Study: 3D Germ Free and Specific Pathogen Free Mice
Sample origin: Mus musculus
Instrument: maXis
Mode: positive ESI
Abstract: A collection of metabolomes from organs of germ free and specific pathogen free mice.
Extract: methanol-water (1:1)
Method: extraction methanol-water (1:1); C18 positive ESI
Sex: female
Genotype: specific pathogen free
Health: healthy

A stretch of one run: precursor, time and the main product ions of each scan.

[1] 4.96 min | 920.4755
# main peaks, above 15% of base peak
202.874,215.039,219.016,237.114,315.167,353.269,403.130,453.183,486.226,516.832,614.321,633.061,635.023,669.795,671.772,693.031,709.941,743.095,762.385,765.065,774.939,780.177,794.014,796.755,798.495,811.405,816.435,818.675,820.405,828.086,831.797,836.051,848.761,862.233,887.758,907.452

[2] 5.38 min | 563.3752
# main peaks, above 15% of base peak
563.373
# other peaks, below 15%
127.041,159.016,177.131,228.131,237.941,267.080,268.991,269.986,274.957,278.877,289.090,298.102,306.055,313.137,314.987,321.063,337.024,337.996,372.009,375.190,381.042,383.203,386.185,393.982,402.152,431.160,432.833,451.001,454.669,477.303,486.826,489.272,503.051,505.832,561.441

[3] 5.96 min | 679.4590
# main peaks, above 15% of base peak
679.459
# other peaks, below 15%
138.071,168.065,175.115,177.009,186.134,190.970,191.001,273.144,304.010,310.908,333.015,333.058,335.126,357.161,373.052,377.033,384.141,385.178,435.223,441.144,447.807,456.842,457.705,470.966,486.988,502.200,510.911,553.065,559.070,560.109,586.740,589.020,591.092,594.993,597.969

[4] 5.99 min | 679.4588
# main peaks, above 15% of base peak
679.459
# other peaks, below 15%
84.089,129.106,130.058,164.928,176.143,221.097,229.095,235.036,247.106,269.003,304.142,315.047,320.906,365.170,369.846,390.035,395.017,404.028,407.050,425.732,439.225,444.440,474.133,485.047,496.873,511.063,537.958,545.044,567.235,571.062,581.930,599.380,658.090,661.414,677.435

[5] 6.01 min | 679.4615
# main peaks, above 15% of base peak
84.089,154.030,394.144,454.219,468.148,508.258,579.008,621.034,649.059,660.014,679.459
# other peaks, below 15%
129.103,193.003,197.084,259.091,273.137,312.842,318.847,330.245,348.877,380.142,400.921,438.188,466.095,477.020,478.893,491.050,511.036,521.805,528.173,554.983,569.040,586.437,587.993,589.053,624.675

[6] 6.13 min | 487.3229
# main peaks, above 15% of base peak
224.114,301.095,327.201,431.115,431.218,487.322
# other peaks, below 15%
75.909,97.073,150.908,159.126,183.061,193.006,203.047,213.050,215.126,252.968,268.264,275.191,282.905,288.175,295.195,329.113,329.989,335.166,341.172,341.205,343.205,348.934,368.380,379.140,383.051,390.919,395.918,398.145,442.280,445.273

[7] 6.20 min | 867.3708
# main peaks, above 15% of base peak
453.167,454.168
# other peaks, below 15%
437.203,450.878,453.231,453.264,455.171,748.067

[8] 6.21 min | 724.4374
# main peaks, above 15% of base peak
166.050,213.134,437.194,438.193
# other peaks, below 15%
233.112,244.877,246.919,275.125,325.082,327.204,337.204,379.175,403.090,422.037,437.311,437.503,438.335,438.501,439.192,442.268,453.171,468.678,510.848,513.840,515.482,567.118,568.980,573.912,593.869,597.061,623.018,625.009,632.736,636.968,667.261,677.027

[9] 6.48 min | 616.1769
# main peaks, above 15% of base peak
527.210,528.212,557.162,558.165,614.179,616.176
# other peaks, below 15%
95.097,107.101,119.090,147.002,156.082,198.977,202.017,229.135,241.152,282.276,286.931,305.002,328.806,329.145,333.164,337.108,337.226,364.221,385.267,403.761,421.861,436.372,462.164,503.197,509.193,526.927,546.981,559.184,598.076,607.236

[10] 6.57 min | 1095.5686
# main peaks, above 15% of base peak
385.274,526.292,527.292
# other peaks, below 15%
129.076,185.083,217.154,238.161,350.811,354.282,384.453,385.318,385.350,386.279,386.686,392.662,395.740,455.891,470.970,509.287,524.274,526.359,528.292,548.274,553.266,566.316,567.329,568.338,569.341,570.268,570.343,571.296,590.315,592.264,593.260,614.237,616.169

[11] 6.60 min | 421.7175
# main peaks, above 15% of base peak
133.096,154.947,155.041,193.055,210.969,211.001,228.978,240.098,241.020,253.130,254.089,269.069,277.054,283.122,317.141,319.270,321.131,325.193,331.258,353.173,355.192,362.278,367.195,367.230,368.187,368.246,369.181,372.185,374.159,381.153,386.213,386.877,388.157,402.224

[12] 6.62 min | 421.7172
# main peaks, above 15% of base peak
84.087,136.934,146.064,156.141,163.153,165.958,167.084,170.041,171.147,176.966,209.041,210.977,216.151,223.120,228.984,246.984,252.096,295.089,299.084,304.166,307.228,308.078,318.283,335.163,339.078,353.169,357.150,359.132,363.148,365.177,367.195,368.200,378.230,380.856,405.159,419.268

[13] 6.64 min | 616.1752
# main peaks, above 15% of base peak
557.162,558.159,616.175
# other peaks, below 15%
104.112,134.094,149.126,208.252,235.151,246.085,265.001,303.185,312.100,317.276,336.130,340.158,359.656,364.129,366.120,375.020,376.180,386.271,410.067,414.386,437.256,498.144,501.161,519.152,527.222,553.186,554.976,555.163,556.171,607.294,612.355,614.178,614.284

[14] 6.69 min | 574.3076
# main peaks, above 15% of base peak
146.989,313.273
# other peaks, below 15%
85.109,100.991,103.985,110.108,140.082,145.104,147.128,160.126,167.984,181.083,184.077,185.082,186.082,201.198,239.238,249.182,267.077,314.280,315.036,315.275,318.053,383.296,384.293,394.290,433.217,444.104,459.242,476.279,479.180,499.206,516.158,518.310,535.323,537.270

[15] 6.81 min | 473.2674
# main peaks, above 15% of base peak
313.272,415.227,433.233,434.233
# other peaks, below 15%
164.007,175.115,176.990,177.030,179.134,183.068,184.073,187.027,191.146,195.007,198.134,210.074,223.094,235.061,235.128,281.328,296.190,297.162,361.177,397.169,409.786,412.204,415.265,416.226,423.177,425.966,429.288,433.739,435.280,448.514,459.275,463.293

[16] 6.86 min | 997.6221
# main peaks, above 15% of base peak
104.114,184.077,459.243,496.341,497.344,518.320,519.321
# other peaks, below 15%
105.119,144.089,237.113,289.735,339.286,340.287,376.955,428.423,436.172,460.248,481.315,497.439,498.344,499.351,502.770,518.219,520.324,521.338,522.353,522.595,523.357,526.479,600.445,952.556,991.668,992.667,993.670,994.695,995.663

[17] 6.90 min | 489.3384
# main peaks, above 15% of base peak
121.103,365.144,383.163,419.179,425.031,489.338
# other peaks, below 15%
164.933,167.084,167.117,172.959,184.075,188.154,210.114,217.198,235.134,251.140,253.145,279.909,291.782,292.068,298.156,303.071,346.083,372.161,375.155,420.131,421.171,435.205,437.199,438.184,439.191,441.172,453.143,456.433,475.202,486.847

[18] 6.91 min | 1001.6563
# main peaks, above 15% of base peak
184.072,190.956,339.283,459.227,480.302,481.308,496.359,518.351,522.352,523.360,524.358,544.334,545.339
# other peaks, below 15%
70.895,104.121,179.085,185.077,340.287,348.016,385.297,485.263,506.274,518.340,523.411,524.259,526.661,541.346,544.426,557.125,593.267,598.274,648.598,672.388,818.371,821.023,898.108

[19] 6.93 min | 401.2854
# main peaks, above 15% of base peak
87.053,192.964,296.296,401.288
# other peaks, below 15%
86.117,145.104,171.121,184.070,220.120,229.041,246.987,250.074,261.165,273.061,283.258,287.021,292.098,295.188,296.217,297.302,301.205,313.155,343.138,362.216,380.856,381.279,382.207,399.299,399.327

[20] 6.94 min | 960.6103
# main peaks, above 15% of base peak
339.290,462.300,480.307,481.313
# other peaks, below 15%
121.105,165.165,184.075,308.296,329.167,340.293,341.289,419.258,432.283,459.241,463.306,482.319,502.283,524.274,544.336,725.411,829.184

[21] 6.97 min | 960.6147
# main peaks, above 15% of base peak
480.307,481.313,522.355,523.361
# other peaks, below 15%
104.114,120.976,155.011,184.075,216.063,285.824,339.287,341.300,381.306,383.432,419.263,447.290,462.292,482.319,504.341,512.300,514.439,523.421,524.263,524.358,525.367,543.820,544.333,655.167

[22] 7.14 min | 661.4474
# main peaks, above 15% of base peak
125.103,126.030,443.262,661.447
# other peaks, below 15%
135.128,154.949,171.106,184.073,256.111,267.155,275.174,281.148,283.071,292.299,299.170,321.126,321.183,337.174,342.241,344.233,365.207,389.206,398.957,419.349,420.152,444.175,475.155,481.227,485.253,526.269,527.113,583.067,589.169,618.183,636.139,659.375

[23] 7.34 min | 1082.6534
# main peaks, above 15% of base peak
341.304,342.304,482.323,483.324
# other peaks, below 15%
115.874,173.025,216.069,235.058,310.306,329.210,339.297,340.847,343.315,401.340,407.283,463.293,464.311,465.310,481.312,482.429,484.326,491.292,504.294,505.336,524.370,549.346,558.351,579.722,592.276,613.197,623.311,624.343,640.268,663.174,685.447,962.404

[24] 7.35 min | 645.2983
# main peaks, above 15% of base peak
119.994,184.076,209.122,286.989,287.999,342.311,465.235,466.233,645.300
# other peaks, below 15%
136.922,164.925,169.198,216.987,234.126,296.207,304.998,341.309,344.215,355.121,359.185,371.373,381.186,389.015,389.183,406.257,461.262,466.464,467.245,483.240,500.233,526.288,546.360,554.005,575.160,611.343,642.291

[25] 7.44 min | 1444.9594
# main peaks, above 15% of base peak
482.324,483.325,963.636,964.639
# other peaks, below 15%
196.808,341.303,342.333,464.317,465.334,482.399,504.299,505.305,965.650

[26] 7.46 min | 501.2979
# main peaks, above 15% of base peak
341.305,443.253,461.263
# other peaks, below 15%
119.095,120.975,138.927,140.071,145.980,146.004,157.107,164.816,184.098,189.124,195.004,213.154,232.108,341.350,342.306,361.274,381.297,429.346,442.921,462.267,470.777,501.305

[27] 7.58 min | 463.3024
# main peaks, above 15% of base peak
127.041,131.101,155.110,166.089,169.040,171.071,199.101,199.991,201.097,214.061,217.034,227.123,232.969,253.155,263.967,272.149,294.312,311.048,312.325,345.211,364.274,390.278,392.272,415.175,419.171,463.302
# other peaks, below 15%
119.086,287.001,337.167,353.131,356.298,377.190,393.210,401.284,461.288,461.318

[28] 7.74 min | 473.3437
# main peaks, above 15% of base peak
473.344
# other peaks, below 15%
80.033,113.092,116.109,123.124,154.942,166.071,167.074,184.078,196.863,198.767,203.104,205.071,220.161,236.165,237.000,253.098,256.117,276.882,276.938,281.172,283.262,301.123,327.229,341.113,362.149,373.214,393.091,396.041,408.982,417.110,417.329,420.177,425.364,471.242,471.298

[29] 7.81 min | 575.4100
# main peaks, above 15% of base peak
321.254,575.411
# other peaks, below 15%
97.075,109.110,119.090,148.038,184.073,195.099,204.957,215.044,249.110,256.232,261.024,277.140,279.157,289.140,295.065,295.164,302.245,311.258,311.960,312.262,317.284,347.208,351.004,359.219,367.311,374.770,380.224,401.228,456.242,457.904,482.179,538.769,556.206,558.355

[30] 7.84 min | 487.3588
# main peaks, above 15% of base peak
487.359
# other peaks, below 15%
96.928,99.086,122.884,131.096,135.100,136.091,155.061,165.094,178.098,183.026,190.060,193.086,199.157,213.015,219.098,228.119,236.208,241.996,285.112,298.236,311.918,316.944,344.267,359.212,364.187,372.262,375.911,380.988,382.277,399.200,411.313,418.207,427.270,429.329,485.393

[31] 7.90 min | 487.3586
# main peaks, above 15% of base peak
184.073,487.359
# other peaks, below 15%
123.086,125.001,142.941,152.055,153.055,183.114,184.103,216.037,221.079,225.073,230.059,261.184,263.054,266.278,273.188,289.110,297.985,298.277,299.339,321.145,326.097,364.126,371.164,372.446,377.172,419.175,420.209,421.890,434.211,445.271,446.269,468.553,469.328,485.712

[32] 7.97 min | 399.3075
# main peaks, above 15% of base peak
399.305
# other peaks, below 15%
68.898,107.056,110.102,112.080,115.047,128.067,131.089,137.062,137.141,142.084,181.110,187.117,197.145,218.016,222.148,224.006,230.083,246.114,250.147,254.136,255.135,268.805,273.160,282.858,285.105,286.180,298.298,316.159,319.295,353.340,356.227,363.300,380.317,397.239,397.332

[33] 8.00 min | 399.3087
# main peaks, above 15% of base peak
143.086,168.095,293.251,399.309
# other peaks, below 15%
53.052,79.063,86.109,97.112,105.076,125.003,135.081,147.048,147.118,155.083,164.923,172.109,178.166,181.110,187.117,195.121,214.980,215.141,219.133,250.257,255.164,269.181,285.105,285.834,296.291,302.227,305.724,309.252,311.251,366.394,384.328,397.228

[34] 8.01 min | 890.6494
# main peaks, above 15% of base peak
376.246,376.327,377.245,381.259,401.261,537.394,537.469
# other peaks, below 15%
121.107,218.049,291.216,367.194,375.945,378.243,425.269,431.973,433.172,463.241,471.216,487.278,491.186,511.176,514.868,518.324,534.836,537.128,539.383,628.507,629.200,630.028,658.355,675.501,800.422,830.570,869.526,873.557,888.549

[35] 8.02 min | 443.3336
# main peaks, above 15% of base peak
111.070,148.118,290.071,443.337
# other peaks, below 15%
105.074,111.089,117.092,131.010,134.088,163.148,186.017,199.104,207.146,221.050,237.110,244.196,277.223,287.237,292.296,305.044,313.268,322.262,342.285,381.186,383.024,425.273,431.837,436.734,440.297,441.282,441.340

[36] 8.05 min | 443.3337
# main peaks, above 15% of base peak
443.332
# other peaks, below 15%
88.048,110.115,111.087,121.109,135.091,143.086,158.025,160.980,163.133,165.117,177.094,184.076,190.128,211.116,215.056,226.121,256.194,263.016,275.204,287.231,297.162,300.857,311.255,313.282,314.285,321.241,322.253,324.309,329.242,338.800,345.230,357.146,385.178,385.295,426.369

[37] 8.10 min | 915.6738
# main peaks, above 15% of base peak
537.391,538.399,539.398
# other peaks, below 15%
122.107,164.920,173.122,184.080,381.214,397.242,401.267,402.263,403.276,460.435,504.203,508.304,536.480,537.295,540.423,565.374

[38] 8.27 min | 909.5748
# main peaks, above 15% of base peak
87.051,235.131,236.193,241.066,257.251,337.948,343.312,392.307,393.260,393.327,405.223,420.356,457.296,537.321,537.389,571.138,577.373,608.308,611.170,626.196,648.355,683.522,710.639,721.485,734.631,842.003,875.491,906.626,909.584
# other peaks, below 15%
290.829,355.289,391.315,395.227,400.245,539.369,644.328

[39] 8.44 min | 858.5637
# main peaks, above 15% of base peak
184.077,214.134,341.309,466.336,537.398,583.425,645.041,681.522,700.456
# other peaks, below 15%
125.008,161.106,181.122,185.086,187.147,195.144,201.129,227.183,271.150,273.069,294.329,314.184,339.896,373.214,378.208,387.183,460.261,464.351,477.360,505.239,520.536,585.460,696.547,743.469,747.344,795.483,855.526

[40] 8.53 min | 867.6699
# main peaks, above 15% of base peak
537.394,538.395
# other peaks, below 15%
184.077,537.459,539.397
